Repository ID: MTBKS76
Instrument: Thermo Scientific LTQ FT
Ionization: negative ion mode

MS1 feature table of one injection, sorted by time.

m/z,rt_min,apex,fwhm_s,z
160.957,79.93,1.1e3,14,-
1346.101,79.93,7.6e2,129,-
714.819,80.40,1.6e3,18,-
462.911,80.40,1.5e3,21,-
716.816,80.40,1.5e3,14,-
843.959,80.40,1.0e3,21,-
841.961,80.40,7.7e2,28,-
845.959,80.40,7.6e2,18,-
718.813,80.40,7.3e2,14,-
668.253,80.46,5.5e3,38,1
1041.641,80.46,3.8e3,52,1
710.264,80.46,3.4e3,38,1
728.274,80.46,2.1e3,42,1
1051.290,80.46,2.0e3,77,1
207.060,80.46,1.2e3,21,-
1099.684,80.46,1.1e3,35,1
592.051,80.46,1.1e3,42,-
599.374,80.46,9.1e2,28,-
460.914,80.46,8.8e2,18,-
719.195,80.52,1.4e3,59,1
1049.291,80.64,2.9e3,140,1
1178.433,80.64,2.1e3,77,1
590.054,80.64,1.7e3,49,-
1043.648,80.64,8.9e2,31,-
866.301,80.64,8.2e2,45,1
865.298,80.80,1.5e3,140,-
